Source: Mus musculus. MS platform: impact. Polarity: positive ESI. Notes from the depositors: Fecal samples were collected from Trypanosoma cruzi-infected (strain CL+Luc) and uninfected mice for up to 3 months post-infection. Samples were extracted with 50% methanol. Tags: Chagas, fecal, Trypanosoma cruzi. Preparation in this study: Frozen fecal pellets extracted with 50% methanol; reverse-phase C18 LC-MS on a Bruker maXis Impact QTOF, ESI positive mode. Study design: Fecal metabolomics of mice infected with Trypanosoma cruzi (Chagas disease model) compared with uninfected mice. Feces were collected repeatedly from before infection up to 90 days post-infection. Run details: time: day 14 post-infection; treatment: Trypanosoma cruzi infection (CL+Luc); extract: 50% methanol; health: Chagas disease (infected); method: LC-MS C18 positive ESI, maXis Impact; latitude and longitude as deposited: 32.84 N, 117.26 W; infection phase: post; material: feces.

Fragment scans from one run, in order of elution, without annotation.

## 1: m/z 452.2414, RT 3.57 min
146.0866/100
100.0816/28
259.1695/19
86.1036/15
239.1788/12
147.0895/10
120.0860/9
156.0719/9
299.1847/8
213.1651/5
241.1594/5
126.0974/5
278.9948/4

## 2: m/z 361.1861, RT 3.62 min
289.1655/100
361.1862/73
290.1693/13

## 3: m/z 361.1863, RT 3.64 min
289.1656/100
361.1860/67
290.1682/12
120.0874/8
86.1037/6
110.0772/4
137.0652/4
130.0920/4

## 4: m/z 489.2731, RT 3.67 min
199.1487/100
227.1439/35
120.0875/32
116.0768/21
145.0668/20
263.1436/18
171.1553/16
86.1038/14
200.1520/13
98.1040/12
136.0821/10
228.1456/9
147.0602/7
159.0977/7
84.0880/7
487.2265/6
181.0997/6
147.1199/5
110.0785/5
279.1761/5
70.0738/5
155.1226/5
130.0931/4

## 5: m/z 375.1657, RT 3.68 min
303.1447/100
263.1410/63
375.1679/62
120.0869/41
86.1038/41
70.0729/23
188.0770/20
116.0757/15
166.0911/14
149.0659/14
264.1470/13
217.1420/11
137.0662/10
159.0976/10
185.1704/9
130.0911/9
304.1455/8
172.1188/8
104.0594/8
245.1400/8
148.0797/8
317.1598/7
107.0545/7
229.1563/7
334.1022/7
183.1519/7
205.0927/7
110.0768/7
107.0930/6
84.0877/6
161.1029/6
143.1230/6
147.1235/6
161.0637/6
131.0930/6
230.1439/5

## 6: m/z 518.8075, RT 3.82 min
120.0865/100
211.1481/61
86.1040/55
140.0767/48
116.0769/39
260.2035/39
147.1196/37
263.1423/29
130.0926/24
239.1434/19
359.1718/19
270.1465/19
261.1641/18
221.1315/18
510.3061/18
202.1230/18
129.1078/18
233.1674/17
288.1578/16
184.1128/15
121.0888/15
451.2516/15
118.0935/14
183.1563/14
229.1599/14
110.0785/14
212.1070/14
167.1234/14
156.0821/13
215.1422/13
185.0963/13
231.1758/12
185.1690/12
84.0867/12
446.2996/12
194.0984/11

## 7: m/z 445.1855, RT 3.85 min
445.1860/100
377.2162/40
206.1222/15
86.1030/11
185.1708/11
120.0876/9
159.0981/8
136.0790/6
213.1645/5
116.0747/5
180.1079/5
187.1494/5
130.0707/4
72.0873/4
299.1419/4
131.0743/4
215.1437/4
84.0893/4
443.2894/4
251.1525/4
177.0583/3
297.1311/3
207.1239/3
297.1832/3
300.1532/3
173.1364/3
205.1398/3
442.2701/3
443.2257/3
132.1078/3
170.0657/3
223.1557/3
107.0568/3
124.0817/3
171.1541/3
70.0731/3

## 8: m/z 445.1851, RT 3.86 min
445.1859/100
377.2183/76
206.1228/17
159.0981/15
185.1689/12
86.1046/12
120.0862/11
299.1420/8
136.0824/8
116.0771/8
131.0765/8
297.1881/7
443.2247/7
231.1760/6
173.1348/6
84.0881/6
170.0657/6
213.1633/5
180.1063/5
216.1043/5
207.1282/5
167.0784/5
147.1179/5
430.1637/5
130.0707/5
110.0756/5
187.1494/5
295.2079/5
130.0573/5
442.2832/5
180.0523/4
317.1525/4
443.2658/4
402.1279/4
243.0882/4
399.1742/4

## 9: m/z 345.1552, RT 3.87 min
273.1345/100
345.1553/99
274.1372/9
287.1517/8
327.1022/8
120.0865/6
110.0767/6
309.0855/5
299.1059/5
157.1048/5
121.0689/4
343.2013/4
133.1062/4

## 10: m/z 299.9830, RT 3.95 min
235.0038/100
243.9996/94
225.9892/67
177.0171/42
207.9796/38
193.9778/34
281.0085/25
189.9681/20
236.0064/14
245.0030/9
237.0008/7
203.0328/5
262.0104/5
196.0104/5
226.9922/5
227.9863/5
283.9746/4
245.9971/4
178.0199/4
292.9771/4

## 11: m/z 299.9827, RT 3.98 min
235.0038/100
243.9999/99
225.9892/69
177.0172/46
207.9791/42
193.9781/32
281.0099/23
189.9691/19
236.0067/13
196.0110/8
237.0026/8
245.0017/8
226.9931/6
262.0098/6
245.9978/5
292.9764/5
283.9762/5
203.0344/5
178.0206/4

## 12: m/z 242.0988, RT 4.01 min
137.0653/100
197.0167/64
179.0074/38
160.9967/29
122.0428/22
215.0297/22
229.0935/12
150.0717/10
198.0226/8
138.0678/8
211.0812/6
165.0438/6
238.0159/5
107.0576/5
210.0233/5
188.0677/5
216.0257/5
211.0368/5
239.0287/5
228.0330/5
187.0296/5
189.0742/5
187.0813/5
192.0034/4
205.0902/4
116.0093/4

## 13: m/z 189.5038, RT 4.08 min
173.0022/100
163.9989/88
177.0152/47
164.0211/37
181.9803/27
154.9985/20

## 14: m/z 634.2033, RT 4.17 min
536.2374/100
537.2399/34
534.2217/13
554.2463/9
538.2374/9

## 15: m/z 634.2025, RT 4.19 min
536.2365/100
537.2399/35
534.2211/11
538.2379/9
554.2448/9

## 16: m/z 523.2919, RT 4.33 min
263.1434/100
120.0867/39
233.1682/24
264.1451/21
261.1632/12
116.0769/10
70.0732/9
521.2842/9
86.1026/8
229.1629/7
121.0901/7
148.0110/6
521.2449/6
234.1660/5
230.1638/5
180.1090/5
239.1217/4

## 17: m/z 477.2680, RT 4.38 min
477.2679/100
405.2473/70
406.2520/15
351.1870/5
369.2000/3

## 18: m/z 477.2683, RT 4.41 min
477.2682/100
405.2473/77
406.2494/14
351.1890/8
369.1961/5
187.1489/4
120.0870/4
156.0819/3

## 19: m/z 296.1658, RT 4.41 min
124.0812/100
285.1630/84
211.1277/76
164.0764/49
125.0885/42
110.0669/41
225.1408/41
136.0810/38
283.1484/30
286.1662/27
159.1234/25
212.1333/25
269.1315/25
126.0974/23
147.1219/19
95.0914/18
133.1064/18
223.1208/16
270.1392/15
96.0884/15
157.1057/15
265.1405/14
199.9965/13
271.1498/13
193.0433/13
226.1500/13
105.0755/13
161.0576/13
239.1590/11
202.1026/11
169.0926/11
284.1448/11
175.0363/11
119.0925/11
191.1042/10
160.0890/10

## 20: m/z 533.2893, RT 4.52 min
533.2917/100
408.2772/50
126.0275/30
247.1731/17
409.2801/14
407.2932/12
531.2978/12
531.3239/12
85.0360/11
144.1072/11
148.0099/9
229.1640/8
133.1068/8
211.1525/7
149.1026/7
145.1063/6
248.1785/6
120.0857/6
121.1082/6
163.1170/6
147.1232/5
137.1022/5
162.1188/5
345.1437/5
137.0647/5
372.1889/5
151.1159/5
354.1777/5
483.2660/5
109.0720/4
135.0866/4
131.0914/4
518.2165/4
530.3096/4
513.2802/4
116.0751/4

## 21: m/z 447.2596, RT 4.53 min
375.2382/100
447.2591/93
376.2421/20
110.0772/4

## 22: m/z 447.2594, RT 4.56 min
375.2381/100
447.2589/89
376.2408/20
445.2617/5

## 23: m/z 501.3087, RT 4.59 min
245.1683/100
217.1747/55
273.1631/48
98.1025/21
246.1719/16
116.0769/16
132.0865/15
134.1026/13
126.0273/12
337.2571/11
218.1780/10
462.2709/10
274.1673/9
498.3241/8
229.1621/8
463.2741/8
338.2587/8
86.1045/7
213.1654/7
208.0688/7
120.0867/5
159.1228/5
319.2450/5
499.3254/5
147.1228/5
156.0812/4
227.1502/4
121.1081/4

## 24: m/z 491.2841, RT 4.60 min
491.2847/100
419.2635/72
420.2673/17
367.1311/5
369.1967/3
233.1696/3
489.3153/3
351.1895/3

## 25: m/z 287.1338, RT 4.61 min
199.9949/100
181.9842/71
85.0358/70
162.1182/46
163.9733/31
218.0049/27
144.1069/17
175.0783/14
105.0766/14
107.0913/11
93.0762/11
147.1220/11
119.0927/11
167.0906/9
145.1058/9
109.1076/9
275.1338/9
121.1053/8
201.9897/8
235.9948/8
117.0737/8
240.9927/8
157.1062/8
91.0615/7
227.0989/7
254.0036/7
212.1079/6
161.1389/6
171.0867/6
207.0620/6
271.1261/6
253.1164/6
197.0557/6
235.1036/6
112.9991/6
133.1065/6

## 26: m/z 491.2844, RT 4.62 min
491.2837/100
419.2639/74
420.2684/14
367.1303/8
368.1372/5
372.2647/5
287.1685/5
245.1586/4
369.1928/4
258.1883/4
233.1678/3
489.3176/3
387.1845/3

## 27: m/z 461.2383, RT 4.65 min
461.2382/100
389.2174/90
390.2198/19
331.2125/15
228.0511/14
459.2368/12
403.2322/12
145.1060/11
353.2036/11
267.1746/9
148.0657/9
132.1063/8
159.1219/8
177.1349/8
256.0472/8
130.0583/8
137.0655/7
144.1065/7
247.0912/7
120.0873/7
458.3450/7
136.0681/7
251.1834/6
253.2000/6
109.1073/6
119.0906/6
116.0764/6
157.1064/6
93.0784/6
133.1075/5
84.0539/5
445.2318/5
187.1527/5
156.1064/5
334.1336/5
369.2048/5

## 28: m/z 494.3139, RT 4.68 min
312.1999/100
491.2878/76
419.2654/69
330.2100/64
397.2732/56
492.2922/40
313.1859/37
287.1702/36
331.0864/36
245.1569/34
367.1285/27
376.2161/24
368.1407/22
136.0823/21
331.2144/18
412.2865/17
304.1923/16
165.0596/16
133.1067/16
420.2657/15
258.1901/15
349.1709/15
149.1370/14
462.2654/14
161.0653/13
314.1881/13
355.2686/12
151.1157/12
337.2550/12
159.1218/12
186.1528/12
377.2195/11
149.1025/11
174.0957/11
159.0897/11
288.1700/10

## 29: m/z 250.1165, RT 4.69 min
182.0546/100
134.0526/39
165.0276/11
194.0546/8
167.0293/7
152.0662/6
184.0488/6

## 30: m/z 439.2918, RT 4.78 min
131.0759/100
137.0652/56
123.0491/46
277.1845/39
103.0821/29
151.0801/26
85.0353/17
439.2908/16
308.0683/14
177.0583/14
239.1291/13
249.1880/12
353.2535/11
382.3192/11
437.2568/11
379.2111/11
132.0804/10
147.1215/9
351.0914/9
171.1214/9
163.0804/9
117.0958/8
135.1232/8
59.0585/8
85.0714/8
278.1868/7
229.1605/6
325.1090/6
355.2677/6
373.2794/6
422.1611/6
146.1088/6
126.0258/6
145.1060/6
250.1452/6
253.2000/6

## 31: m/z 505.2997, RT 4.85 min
505.3005/100
433.2803/49
434.2836/11
355.2676/5
447.2946/4
503.3368/4
503.3082/3

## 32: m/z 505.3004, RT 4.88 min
505.3006/100
433.2784/30
434.2850/8
447.2973/7
355.2678/6
503.3309/6
503.2993/5
465.2569/3
447.2552/3
471.3585/3
107.0919/2
159.1217/2
448.3020/2
161.1373/2
145.1075/2
149.1022/2
487.3063/2
502.3198/2
157.1074/2
171.1207/2
502.3844/1
123.1226/1
175.1548/1
489.3707/1
143.0893/1
199.1533/1
373.2780/1
435.2885/1
253.1983/1
502.2276/1
213.1656/1
111.0853/1

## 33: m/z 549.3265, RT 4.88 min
549.3261/100
477.3048/38
547.3603/19
478.3102/9
455.3155/6
381.3183/4
546.3502/4
430.3040/3
355.2642/3
463.2163/3
445.2046/3
399.3289/2
159.1231/2
137.0655/2
427.1932/2
453.3008/2
397.3126/2
429.3014/2
428.1941/2

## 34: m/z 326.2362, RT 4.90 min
86.1037/100
133.1077/90
132.1081/79
324.2368/61
135.1224/59
149.1377/46
107.0921/43
177.1319/39
93.0776/38
159.1217/38
131.0910/31
151.1182/22
153.1324/20
79.0619/19
117.0775/19
105.0777/16
91.0623/14
83.0556/14
109.0718/13
135.0863/12
121.1080/12
119.0928/9
87.1078/9
195.1439/8
95.0911/8
94.0798/8
134.1094/8
121.0691/8
81.0776/7
149.1019/7
109.1060/7
95.0575/7
326.2404/6
123.0846/6
150.1387/6
225.1318/5

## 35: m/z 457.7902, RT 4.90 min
389.2537/100
149.1013/15
390.2592/14
447.2461/11
355.2676/9
387.2381/6
131.0764/6
431.2702/6
429.2356/4
159.1239/4

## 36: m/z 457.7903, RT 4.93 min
389.2547/100
149.1021/13
355.2672/13
447.2426/10
390.2563/9
431.2658/6
159.1211/6
147.1235/5
351.1869/5
387.2401/5
429.2308/5
135.1221/5
107.0931/4
199.1512/4
121.1068/4
445.2072/4

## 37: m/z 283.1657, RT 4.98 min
224.1291/100
215.1239/71
206.1191/34
233.1342/31
235.0036/30
159.1226/22
200.1189/19
187.1116/16
271.1233/14
196.1001/13
121.1073/12
191.1100/12
145.1058/11
223.1196/11
199.1514/10
197.1147/10
119.0914/10
269.1088/10
105.0761/10
95.0921/9
147.1218/9
190.0984/9
161.1366/8
131.0915/8
157.1046/8
133.1071/8
251.1002/8
93.0760/8
171.1237/8
178.1029/7
107.0927/7
205.1167/7
185.0947/7
218.1282/7
176.0827/7
143.0613/7

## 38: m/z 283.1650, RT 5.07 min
224.1289/100
215.1238/78
206.1185/34
233.1340/34
159.1215/23
200.1179/20
196.0987/19
223.1189/19
105.0762/16
95.0923/15
147.1219/15
235.0031/14
269.1088/14
133.1068/14
145.1066/14
131.0905/12
93.0769/12
187.1091/12
214.1172/12
107.0919/12
203.1053/12
98.9822/11
161.1390/11
119.0906/11
171.1207/10
193.0432/10
209.1243/10
121.1073/10
232.1248/9
271.1239/9
170.0831/9
183.0905/8
197.1108/8
203.0610/8
185.0931/8
144.0683/8

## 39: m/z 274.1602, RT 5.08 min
224.1293/100
215.1251/69
233.1343/39
206.1189/27
159.1214/24
81.0774/22
196.1015/20
107.0927/20
145.1062/20
133.1059/19
147.1221/18
93.0756/17
105.0755/17
161.1368/17
200.1183/15
187.1136/15
269.1091/14
203.0629/14
95.0924/14
98.9834/13
121.1079/13
131.0910/13
160.1273/13
143.0900/12
191.1106/12
163.0777/12
234.9576/12
197.1133/11
79.0605/11
176.0836/11
193.0426/11
185.1373/11
67.0625/11
171.1235/10
183.1221/10
119.0914/9

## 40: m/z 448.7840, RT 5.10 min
447.2437/100
429.2319/26
355.2653/24
159.1224/13
445.2266/9
430.2343/8
446.2795/8
161.1377/7
356.2691/7
147.1220/7
411.2214/6
95.0920/5
373.2763/5
195.1430/5
337.2537/5
437.2755/4
121.1070/4
135.1224/4
446.7828/4
410.2595/4
133.1070/4
213.1680/4
